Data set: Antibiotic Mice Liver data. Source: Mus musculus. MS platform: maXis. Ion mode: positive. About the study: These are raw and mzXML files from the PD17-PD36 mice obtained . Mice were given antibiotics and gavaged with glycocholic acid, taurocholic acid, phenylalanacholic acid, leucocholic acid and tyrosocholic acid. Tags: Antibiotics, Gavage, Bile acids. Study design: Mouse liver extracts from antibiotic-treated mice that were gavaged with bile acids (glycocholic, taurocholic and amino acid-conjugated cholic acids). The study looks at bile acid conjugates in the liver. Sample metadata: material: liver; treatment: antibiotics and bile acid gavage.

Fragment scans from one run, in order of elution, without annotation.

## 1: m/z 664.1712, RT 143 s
142.0865 [46]
159.0573 [72]
175.0506 [39]
177.0332 [174]
184.0973 [73]
231.0420 [103]
232.0468 [36]
254.0647 [74]
259.1155 [118]
261.1213 [119]
288.0676 [67]
293.0981 [414]
294.1045 [53]
295.0925 [73]
306.0715 [41]
325.0983 [66]
335.0862 [54]
357.0848 [60]
359.1031 [52]
437.1530 [999]
438.1534 [266]
439.1451 [72]
464.1264 [41]
473.1485 [35]
491.1663 [109]
503.1624 [61]
535.1288 [125]
548.1795 [70]
549.1870 [45]
566.1975 [840]
567.1932 [201]
568.1974 [136]
569.1949 [38]
589.1487 [62]
622.0305 [152]
664.1735 [210]

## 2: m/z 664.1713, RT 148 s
142.0868 [28]
159.0579 [59]
175.0542 [27]
177.0323 [162]
184.0960 [66]
209.0043 [29]
231.0436 [106]
254.0636 [40]
259.1111 [123]
261.1259 [90]
288.0659 [54]
293.0975 [345]
294.1015 [56]
295.0954 [30]
306.0739 [39]
325.1017 [52]
335.0837 [59]
357.0892 [50]
359.1008 [34]
419.1411 [34]
437.1518 [999]
438.1550 [208]
439.1512 [103]
464.1236 [26]
491.1659 [72]
492.1615 [25]
503.1635 [45]
535.1304 [118]
548.1848 [81]
549.1832 [33]
566.1937 [873]
567.2000 [229]
568.1927 [102]
589.1378 [40]
622.0277 [75]
664.1721 [143]

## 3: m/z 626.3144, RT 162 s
110.0686 [47]
129.1067 [116]
155.0795 [139]
158.1005 [48]
169.0013 [123]
181.0992 [86]
185.0967 [48]
196.0974 [48]
224.1100 [54]
226.1497 [58]
228.1326 [75]
241.1232 [47]
248.9255 [59]
256.1247 [72]
274.1336 [100]
278.1486 [57]
314.1817 [51]
335.1676 [156]
354.9528 [48]
373.9878 [49]
394.9687 [50]
414.9818 [50]
416.9823 [51]
434.2597 [49]
441.9403 [48]
455.9901 [52]
457.9906 [54]
478.0007 [109]
539.9934 [61]
541.0073 [165]
541.8784 [53]
542.0067 [94]
597.8017 [48]
622.0242 [117]
623.0360 [999]
624.0292 [404]

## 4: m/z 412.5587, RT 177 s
97.0290 [92]
110.0734 [71]
120.0799 [67]
129.1114 [59]
134.0465 [35]
136.0603 [999]
137.0634 [71]
148.0751 [37]
155.0813 [45]
162.0425 [52]
171.1164 [36]
172.9547 [35]
194.1212 [35]
201.1205 [35]
213.0859 [34]
216.1327 [49]
216.9651 [70]
248.1508 [36]
256.1229 [37]
265.1135 [55]
286.0932 [34]
305.1030 [33]
340.7217 [37]
345.0041 [46]
348.0676 [48]
352.1213 [36]
359.0644 [43]
361.0031 [33]
379.0133 [107]
379.0706 [66]
393.0248 [41]
393.1580 [34]
396.9734 [35]
397.0234 [123]
399.0166 [50]
399.1975 [36]

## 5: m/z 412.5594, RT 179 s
116.0675 [54]
118.9233 [45]
129.1032 [92]
130.0499 [44]
131.0910 [48]
136.0618 [999]
136.9348 [47]
147.0709 [61]
155.0050 [42]
159.0849 [58]
162.1030 [56]
167.0925 [67]
170.1350 [48]
181.0672 [49]
197.1327 [47]
201.1337 [48]
203.0953 [44]
212.0778 [54]
224.1395 [42]
226.1292 [43]
229.1240 [51]
237.1063 [40]
240.1304 [78]
253.9725 [56]
254.1678 [40]
277.1160 [42]
286.1469 [43]
317.0531 [106]
335.0618 [42]
359.0757 [78]
379.0450 [45]
396.9823 [52]
397.0229 [143]
398.0204 [45]
409.2096 [42]
411.0494 [49]

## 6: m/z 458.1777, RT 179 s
98.9833 [82]
99.0430 [52]
117.0535 [48]
136.0622 [123]
141.0995 [51]
155.0770 [46]
159.0948 [92]
172.0880 [226]
173.0750 [60]
187.0907 [52]
197.1063 [69]
198.0649 [85]
213.0894 [49]
214.1007 [74]
216.0736 [113]
217.0784 [59]
218.0838 [48]
219.0825 [72]
227.1200 [98]
243.0854 [999]
244.0888 [305]
245.0882 [56]
285.0949 [54]
323.1078 [66]
335.1018 [48]
341.1266 [127]
359.1327 [444]
360.1400 [114]
377.1476 [72]
396.0935 [110]
397.0931 [68]
398.0857 [47]
414.1080 [90]
421.0881 [69]
422.0910 [73]
439.0998 [222]

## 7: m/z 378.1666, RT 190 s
110.0719 [15]
117.0568 [17]
120.0812 [15]
122.0630 [17]
134.0369 [14]
138.0947 [19]
146.0769 [18]
147.0923 [33]
157.1047 [16]
159.0905 [34]
167.0806 [15]
170.0700 [29]
172.0868 [446]
173.0871 [57]
173.1211 [15]
174.0815 [21]
175.0835 [36]
190.0896 [25]
197.1019 [16]
198.0674 [145]
198.1050 [20]
200.0807 [174]
201.0872 [22]
214.1031 [39]
216.0760 [280]
217.0850 [54]
218.0865 [20]
227.0961 [17]
233.1393 [17]
243.0876 [999]
244.0912 [230]
256.1287 [18]
268.0898 [15]
288.1311 [23]
359.1323 [32]
369.9964 [16]

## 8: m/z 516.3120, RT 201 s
86.0948 [248]
98.0616 [62]
110.0697 [105]
112.0876 [116]
129.0988 [86]
136.0752 [53]
141.1039 [65]
167.1225 [57]
173.1264 [87]
175.1181 [312]
187.0726 [47]
201.1241 [62]
211.1428 [63]
215.1374 [93]
225.1234 [228]
228.1722 [60]
229.1820 [81]
243.1331 [186]
252.1009 [48]
253.1634 [142]
257.1583 [356]
271.1786 [87]
271.2017 [73]
284.1772 [50]
292.1665 [52]
306.1111 [48]
340.1941 [46]
387.2725 [53]
388.2457 [64]
399.2312 [206]
405.1559 [61]
417.2489 [999]
418.2487 [299]
419.2387 [47]
498.3059 [65]
516.3084 [550]

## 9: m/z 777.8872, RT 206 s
104.0520 [36]
130.0470 [78]
133.0602 [251]
143.0802 [40]
143.1225 [43]
145.0476 [38]
159.0778 [128]
187.0710 [93]
200.1382 [38]
204.0838 [41]
217.0791 [46]
227.0199 [47]
227.0633 [395]
240.1276 [41]
244.0968 [61]
244.1652 [39]
245.0773 [238]
246.0769 [105]
258.1146 [60]
259.1150 [38]
262.0984 [55]
288.1198 [237]
298.1084 [68]
316.1141 [929]
317.1144 [189]
318.1183 [59]
369.1395 [98]
370.1517 [51]
387.1507 [999]
388.1565 [163]
389.1584 [77]
464.2616 [40]
469.2321 [36]
472.2659 [46]
486.2307 [144]
774.4133 [53]

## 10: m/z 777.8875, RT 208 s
130.0506 [74]
133.0600 [221]
143.0804 [42]
143.1148 [75]
147.0733 [37]
159.0782 [44]
187.0741 [208]
188.0798 [35]
189.0886 [41]
198.0989 [32]
210.1056 [32]
227.0650 [225]
228.0663 [65]
230.1127 [36]
244.0890 [46]
245.0750 [259]
246.0791 [55]
258.0957 [45]
261.1272 [37]
262.1056 [66]
278.1136 [33]
288.1152 [189]
289.1190 [62]
298.0980 [98]
302.0757 [39]
316.1131 [999]
317.1171 [232]
330.1312 [45]
330.1922 [39]
333.1411 [82]
369.1373 [108]
387.1499 [704]
388.1538 [197]
486.2241 [201]
487.2266 [58]
776.1866 [33]

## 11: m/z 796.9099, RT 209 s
129.0859 [60]
129.1062 [67]
130.0476 [86]
130.1044 [42]
138.0574 [38]
141.0962 [39]
183.1663 [37]
190.0815 [47]
204.0891 [61]
226.1209 [41]
227.0648 [62]
230.1093 [39]
240.0836 [38]
260.0995 [49]
261.0999 [53]
316.1107 [93]
359.1772 [42]
387.1576 [50]
388.1499 [59]
442.1525 [43]
459.1779 [104]
459.2238 [53]
490.2753 [43]
505.2757 [75]
506.2939 [43]
587.2798 [39]
590.2974 [38]
591.2817 [41]
605.2868 [43]
653.3387 [43]
673.3622 [71]
674.3482 [61]
705.9955 [40]
709.3157 [40]
794.3262 [37]
796.9042 [999]

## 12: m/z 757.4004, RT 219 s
101.0704 [23]
133.0627 [49]
147.0799 [23]
171.1142 [25]
185.0936 [24]
212.1019 [24]
213.1250 [25]
243.1348 [37]
256.1682 [104]
262.1082 [44]
284.1604 [407]
285.1606 [42]
342.1992 [96]
355.2356 [29]
357.1732 [40]
358.1689 [29]
375.1893 [143]
376.1770 [58]
383.1893 [107]
383.2266 [999]
384.2325 [181]
385.2388 [51]
427.7602 [24]
474.2596 [161]
475.2605 [50]
476.2112 [24]
496.3130 [770]
497.3122 [205]
498.3187 [49]
573.3376 [42]
625.3578 [235]
626.3527 [143]
644.3537 [45]
645.3807 [23]
740.4127 [30]
757.3953 [57]

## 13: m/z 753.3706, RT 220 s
104.0519 [39]
108.0502 [39]
127.0862 [42]
151.0329 [44]
155.0807 [62]
169.0695 [49]
170.0969 [39]
188.1044 [45]
199.0740 [42]
201.0877 [40]
215.1446 [44]
217.0845 [39]
243.1313 [114]
256.1617 [47]
262.0981 [42]
263.1690 [40]
284.1581 [306]
307.1833 [37]
337.1515 [37]
342.2161 [50]
350.1367 [44]
357.1735 [37]
375.0465 [48]
375.1839 [87]
379.1514 [41]
383.2287 [999]
387.1857 [48]
474.2516 [163]
496.3121 [562]
625.2879 [51]
625.3608 [155]
627.3375 [42]
740.3697 [57]

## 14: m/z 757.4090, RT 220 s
102.0536 [14]
110.0642 [16]
133.0600 [23]
143.1166 [33]
185.0910 [147]
185.1644 [25]
186.0968 [17]
199.1448 [30]
213.1613 [69]
215.1367 [44]
227.0666 [31]
243.1329 [86]
244.0916 [84]
256.1646 [171]
257.1727 [33]
262.1005 [26]
270.1826 [28]
284.1596 [999]
285.1624 [162]
286.1638 [17]
312.2271 [12]
342.1986 [55]
355.2355 [14]
357.1737 [10]
375.1876 [62]
383.1507 [19]
383.2281 [619]
384.1801 [16]
384.2325 [108]
385.2367 [32]
474.2513 [24]
475.2587 [10]
496.3160 [120]
497.3136 [38]
512.3169 [10]
625.3547 [12]

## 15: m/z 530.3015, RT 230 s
84.0421 [51]
87.1026 [51]
121.0699 [52]
129.1018 [50]
130.0491 [104]
130.1148 [54]
143.1185 [260]
144.1257 [97]
169.1352 [50]
171.1095 [303]
183.1454 [138]
186.1227 [214]
197.1273 [58]
199.1054 [92]
207.0768 [56]
212.1312 [60]
214.1117 [60]
226.0994 [53]
228.1326 [87]
236.1157 [78]
240.1283 [69]
243.1384 [53]
265.1399 [59]
278.1180 [49]
285.1540 [999]
296.1274 [50]
305.1693 [62]
323.1741 [50]
327.1987 [66]
346.1376 [52]
356.2430 [57]
367.1518 [66]
384.2227 [191]
404.2336 [49]
424.1340 [69]
508.2771 [69]

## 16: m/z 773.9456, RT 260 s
126.0205 [45]
337.2532 [35]
355.2590 [42]
356.2697 [11]
462.2668 [199]
463.2718 [59]
464.2659 [25]
480.2773 [999]
481.2807 [289]
482.2816 [78]
483.2836 [17]
498.2893 [232]
499.2941 [63]
500.2957 [27]
516.2988 [55]
517.3068 [29]
518.2944 [13]

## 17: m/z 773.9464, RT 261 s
126.0211 [70]
318.1443 [11]
337.2537 [35]
355.2607 [18]
356.2552 [12]
450.2676 [12]
462.2693 [208]
463.2647 [58]
464.2715 [24]
480.2773 [999]
481.2824 [250]
482.2772 [78]
483.2792 [11]
498.2870 [210]
499.2870 [64]
500.2920 [22]
516.2935 [59]
517.3069 [17]
518.3037 [10]

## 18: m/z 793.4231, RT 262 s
129.1010 [78]
145.0505 [49]
149.0710 [49]
186.0857 [49]
199.1090 [58]
204.0852 [66]
213.1691 [52]
231.1805 [57]
257.1210 [47]
273.1337 [51]
300.1158 [49]
311.1507 [54]
337.2520 [46]
355.2641 [60]
462.2659 [290]
463.2692 [49]
464.2395 [48]
464.2859 [49]
480.1762 [85]
480.2758 [999]
481.0378 [47]
481.2859 [460]
482.2622 [80]
498.2822 [180]
499.2946 [151]
500.2840 [51]
516.2983 [56]
517.2975 [64]
533.3270 [92]
536.2535 [49]
538.2831 [185]
690.3488 [53]
733.3831 [55]
746.0658 [48]

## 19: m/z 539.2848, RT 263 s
128.0250 [61]
134.0731 [66]
142.0328 [59]
148.0032 [999]
150.0005 [73]
176.1192 [62]
395.2461 [160]
440.1831 [63]
471.2023 [53]
502.2538 [150]
503.2782 [75]
503.4667 [61]
504.2654 [118]
520.2697 [148]

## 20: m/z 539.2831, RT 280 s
148.0031 [999]
149.0101 [58]
181.1067 [53]
186.0209 [53]
213.1605 [56]
215.1418 [63]
227.1435 [99]
229.1997 [59]
271.1747 [56]
337.2272 [69]
338.2627 [115]
355.1733 [66]
359.2368 [110]
377.2497 [101]
395.2564 [325]
396.2607 [122]
413.2656 [368]
414.2612 [81]
432.2934 [53]
462.2649 [89]
463.2773 [98]
464.2792 [95]
465.2765 [80]
484.2519 [301]
485.2539 [199]
502.2003 [63]
502.2574 [319]
503.2480 [123]
504.1901 [58]
516.1693 [61]
520.2155 [59]
520.2744 [131]
521.2692 [81]
524.2518 [65]
533.2044 [54]
536.2279 [136]

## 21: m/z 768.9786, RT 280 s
86.0963 [82]
107.0544 [58]
131.0207 [68]
134.0970 [63]
149.0766 [58]
157.0764 [53]
199.1133 [60]
201.1210 [63]
208.0592 [118]
209.0576 [94]
209.1306 [97]
216.1445 [76]
227.1454 [166]
227.1804 [53]
229.1607 [70]
251.1607 [59]
257.1530 [53]
288.1393 [72]
300.1229 [63]
311.1832 [53]
316.1544 [53]
319.2328 [137]
337.2581 [274]
351.2131 [63]
355.1495 [53]
365.1801 [71]
431.1426 [55]
462.2685 [999]
463.2572 [148]
464.2819 [165]
465.2820 [71]
480.2790 [291]
481.2733 [120]
498.2611 [53]
498.2987 [84]
615.3307 [53]

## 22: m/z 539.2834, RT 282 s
129.1095 [54]
148.0024 [999]
149.0080 [120]
149.9633 [50]
150.0039 [63]
173.1274 [49]
202.1305 [45]
213.1743 [74]
246.9837 [47]
263.1951 [46]
265.1428 [56]
319.2422 [55]
337.2599 [116]
338.2593 [53]
360.2406 [64]
377.2352 [67]
395.2525 [291]
396.2559 [65]
413.2723 [195]
414.2666 [101]
462.2649 [51]
465.2626 [148]
484.2508 [231]
485.2531 [131]
486.2488 [83]
502.2176 [60]
502.2592 [221]
516.1830 [48]
522.2602 [45]

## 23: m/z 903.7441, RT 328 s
103.0548 [73]
104.0530 [98]
120.0805 [424]
130.0506 [162]
130.0637 [214]
136.0743 [999]
147.0736 [109]
159.0901 [383]
173.1272 [123]
201.1283 [79]
207.1130 [139]
215.0982 [60]
223.1070 [122]
226.0817 [61]
235.1050 [88]
259.0967 [105]
278.1114 [68]
310.1400 [75]
316.1194 [58]
334.1432 [91]
345.6718 [61]
370.1286 [65]
371.1931 [75]
413.2249 [58]
486.2041 [102]
557.2448 [58]
600.2505 [120]
622.0328 [74]
720.0929 [65]
742.3853 [60]
763.9984 [59]
777.2725 [61]
787.0442 [75]
841.3380 [61]
861.2042 [90]
894.4929 [64]

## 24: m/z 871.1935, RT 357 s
84.0825 [77]
86.0970 [106]
102.0529 [82]
120.0800 [999]
121.0863 [119]
129.1027 [96]
136.0742 [564]
147.0625 [82]
158.0872 [71]
169.0974 [80]
171.1093 [64]
175.0638 [79]
189.0704 [67]
199.1005 [68]
205.1016 [152]
207.1144 [172]
217.1340 [90]
221.0998 [65]
226.1190 [91]
227.1038 [69]
243.1324 [128]
249.1291 [70]
317.1467 [80]
343.1574 [65]
364.1675 [106]
371.1931 [71]
386.2039 [63]
452.2570 [122]
473.2346 [73]
498.7333 [67]
518.3221 [63]
659.3622 [64]
670.3677 [92]
727.8555 [76]
743.0387 [63]
836.5854 [67]

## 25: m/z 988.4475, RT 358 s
91.0586 [43]
120.0791 [217]
129.1050 [44]
131.0656 [40]
136.0736 [80]
152.0708 [44]
159.0907 [55]
170.0834 [60]
199.1040 [49]
207.1113 [101]
215.1361 [46]
220.0435 [73]
229.1147 [40]
235.1015 [59]
240.1416 [40]
244.1224 [40]
285.1461 [38]
361.2749 [203]
502.2935 [113]
503.2961 [52]
512.2043 [64]
562.2974 [53]
580.2162 [49]
580.3027 [999]
581.3088 [273]
582.3035 [98]
610.3118 [243]
628.3220 [170]
629.3259 [51]
647.3269 [40]
664.3597 [65]
790.3804 [91]
808.3902 [71]
828.4297 [43]
952.4306 [70]
988.4591 [134]

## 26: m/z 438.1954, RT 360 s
120.0947 [154]
136.0620 [127]
177.0321 [104]
185.0090 [101]
235.1753 [123]
283.0434 [108]
303.1201 [296]
369.2659 [113]
408.1760 [101]
438.1957 [999]

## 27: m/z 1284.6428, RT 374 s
74.9560 [32]
104.1070 [56]
188.0925 [35]
189.0865 [24]
206.1025 [68]
224.1185 [27]
361.2677 [29]
494.3143 [148]
495.3269 [44]
502.2934 [48]
516.3408 [36]
543.3150 [32]
580.2951 [153]
581.3119 [38]
610.2988 [30]
628.3242 [118]
629.3331 [35]
630.3304 [30]
643.2759 [32]
645.2935 [30]
646.3350 [105]
647.3418 [54]
664.2675 [71]
664.3422 [999]
665.2638 [56]
665.3447 [473]
665.4114 [28]
666.3428 [50]
667.3522 [40]
688.3365 [64]

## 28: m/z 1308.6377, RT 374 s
152.0711 [45]
184.0795 [40]
186.0679 [27]
188.0886 [54]
206.0762 [25]
286.0591 [25]
304.0872 [25]
385.2654 [37]
481.2245 [24]
494.3198 [69]
495.3320 [87]
516.2488 [21]
516.2968 [22]
604.3009 [114]
605.3055 [55]
606.3073 [28]
610.3184 [22]
628.2972 [26]
634.3118 [30]
646.3468 [40]
652.3212 [109]
653.3236 [37]
654.3242 [21]
664.3360 [73]
670.3321 [170]
671.3442 [41]
672.3657 [21]
686.3258 [128]
687.2433 [23]
687.3173 [79]
688.2121 [26]
688.3464 [999]
689.3469 [349]
690.3512 [78]
710.3301 [25]
1306.5565 [30]

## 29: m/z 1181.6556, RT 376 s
104.1059 [179]
177.0931 [49]
184.0740 [128]
188.0855 [72]
247.0563 [47]
340.2751 [51]
361.2651 [142]
362.2868 [64]
476.3257 [47]
477.3077 [44]
480.2830 [44]
494.2614 [105]
494.3257 [999]
495.2692 [49]
495.3289 [278]
495.4576 [46]
516.3115 [134]
518.3196 [69]
556.3154 [61]
566.3359 [72]
640.3372 [59]

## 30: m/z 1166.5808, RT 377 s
86.0974 [20]
107.0842 [20]
187.1531 [21]
203.1776 [17]
226.1250 [20]
233.1567 [17]
260.0489 [23]
271.2365 [17]
288.2398 [34]
361.2737 [999]
362.2334 [17]
362.2751 [252]
363.2766 [64]
374.2656 [45]
385.2401 [18]
385.2749 [38]
441.2431 [24]
441.2681 [24]
493.1591 [18]
494.3278 [34]
495.3189 [30]
528.2775 [18]
546.2833 [502]
547.2812 [170]
548.2855 [24]
570.2861 [25]
643.2955 [23]
652.3229 [19]
659.2592 [23]
664.3055 [17]
670.3270 [43]
671.3361 [22]
686.3203 [19]
688.3409 [81]
688.3975 [17]
689.3448 [34]

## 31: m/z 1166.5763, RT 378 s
106.0517 [28]
138.0562 [33]
155.0072 [33]
197.1291 [37]
203.1899 [38]
219.1971 [28]
335.0574 [29]
337.2535 [29]
361.1968 [49]
361.2724 [999]
361.3590 [28]
362.2790 [191]
363.2801 [60]
385.2720 [70]
494.3201 [49]
502.2927 [68]
503.3079 [28]
524.2794 [45]
542.3213 [28]
544.2622 [29]
546.2814 [305]
547.2870 [29]
548.2697 [136]
570.2894 [40]
643.2891 [41]
644.2847 [32]
664.3319 [56]
665.3086 [41]
666.2736 [85]
741.9480 [31]
985.4459 [30]
1052.7620 [28]
1085.4818 [37]

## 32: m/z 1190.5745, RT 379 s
131.0857 [38]
173.0744 [37]
184.0733 [49]
204.0821 [44]
207.9972 [64]
225.1460 [39]
231.2146 [37]
260.0540 [42]
284.2477 [33]
293.2251 [55]
361.2750 [88]
385.2719 [999]
386.2759 [319]
387.2754 [40]
502.2991 [83]
503.2982 [33]
526.2725 [36]
568.2717 [113]
569.2557 [94]
570.2791 [405]
571.2867 [102]
572.2920 [45]
573.2893 [36]
643.2730 [55]
645.2799 [48]
665.3493 [50]
688.3296 [36]
688.3625 [41]

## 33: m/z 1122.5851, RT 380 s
95.0848 [14]
167.0742 [13]
175.1406 [10]
203.1782 [24]
287.2351 [11]
361.2722 [999]
362.2262 [18]
362.2741 [210]
363.2818 [24]
385.2737 [61]
386.2681 [19]
484.2856 [31]
502.2233 [22]
502.2910 [660]
503.2945 [215]
504.2999 [55]
526.2781 [22]
546.2715 [11]

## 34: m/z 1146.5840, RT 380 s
198.0506 [19]
216.0611 [19]
337.2709 [12]
361.2797 [63]
385.2729 [999]
386.2768 [282]
387.2780 [48]
502.2911 [27]
508.2846 [22]
522.2744 [25]
524.2195 [15]
524.2729 [128]
525.2704 [65]
526.1522 [12]
526.2922 [719]
527.2945 [153]
528.2939 [48]
548.2802 [15]
643.2811 [52]
644.2975 [11]

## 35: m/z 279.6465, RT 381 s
86.0993 [123]
98.9816 [85]
104.1059 [264]
110.9721 [50]
112.9876 [81]
118.9195 [117]
124.9984 [402]
131.0007 [57]
136.9341 [133]
145.0142 [42]
153.0550 [46]
162.9218 [48]
162.9471 [91]
163.0192 [58]
166.0639 [120]
169.0182 [69]
181.0260 [350]
182.0328 [54]
184.0370 [61]
184.0724 [999]
185.0479 [63]
190.9579 [128]
194.0887 [50]
196.9498 [47]
198.9690 [179]
215.0516 [48]
216.9771 [325]
223.0612 [52]
228.9734 [46]
229.0690 [47]
239.0977 [47]
239.1320 [45]
240.0997 [248]
258.0444 [90]
259.1029 [57]
273.0023 [64]

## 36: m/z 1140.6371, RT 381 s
184.0730 [580]
185.0755 [46]
502.3247 [23]
520.3384 [999]
521.3394 [219]
522.3441 [64]
570.2858 [24]

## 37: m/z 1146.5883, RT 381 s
79.0533 [53]
110.0700 [33]
116.0763 [31]
124.1177 [50]
142.0591 [31]
147.1210 [33]
172.1295 [36]
184.0732 [999]
185.0763 [81]
199.1229 [33]
211.1462 [44]
251.0987 [31]
258.1189 [35]
337.2705 [36]
361.2604 [42]
385.2756 [155]
417.2555 [38]
503.3275 [33]
520.3381 [679]
521.3393 [667]
522.2868 [38]
522.3513 [195]
523.2395 [36]
523.2784 [81]
523.3550 [46]
526.3006 [44]
543.3365 [31]
553.2897 [40]
1130.9008 [35]

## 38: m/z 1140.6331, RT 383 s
106.0488 [17]
184.0729 [999]
185.0761 [64]
186.0711 [23]
198.0876 [12]
200.1015 [12]
385.2679 [31]
398.2804 [14]
520.2767 [17]
520.3373 [313]
521.3440 [78]
522.3511 [21]
526.3024 [32]
532.3242 [20]
544.3440 [50]
551.3263 [25]
552.2691 [21]
567.3403 [16]
568.3406 [746]
569.2427 [22]
569.3436 [349]
570.2807 [50]
570.3480 [104]
571.2922 [21]
580.1332 [12]
582.3494 [16]
583.3734 [13]
616.3484 [52]
617.3373 [23]
640.3612 [13]
714.3824 [12]
1135.6721 [34]
1136.5735 [16]
1136.6710 [85]
1137.6771 [42]
1138.7030 [13]

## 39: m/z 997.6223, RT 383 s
86.0915 [28]
104.0537 [19]
104.1081 [42]
110.0712 [23]
121.0863 [20]
184.0722 [921]
185.0758 [59]
186.0806 [21]
187.0779 [17]
201.0917 [16]
226.1288 [20]
245.1329 [22]
277.0706 [17]
279.1569 [16]
361.2716 [16]
410.1367 [21]
427.2408 [19]
476.7210 [17]
478.2865 [32]
480.2515 [15]
483.3244 [22]
494.3192 [30]
502.2904 [31]
502.3233 [26]
520.1851 [19]
520.2593 [16]
520.3383 [999]
521.3423 [196]
522.3383 [26]
544.3416 [17]
558.8356 [15]
568.3387 [23]
662.3765 [17]
712.3188 [18]
715.3676 [16]
731.4016 [17]

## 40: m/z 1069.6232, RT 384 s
184.0726 [921]
185.0765 [53]
361.2702 [31]
385.2736 [56]
484.2824 [22]
502.2917 [176]
503.2924 [48]
508.2777 [28]
520.3358 [22]
524.2821 [13]
526.2942 [181]
527.2966 [44]
542.3253 [10]
544.3396 [999]
545.3420 [267]
546.3442 [54]
548.2716 [26]
550.3251 [17]
566.3248 [34]
567.3237 [10]
568.3396 [847]
569.3427 [277]
570.2923 [18]
570.3446 [60]
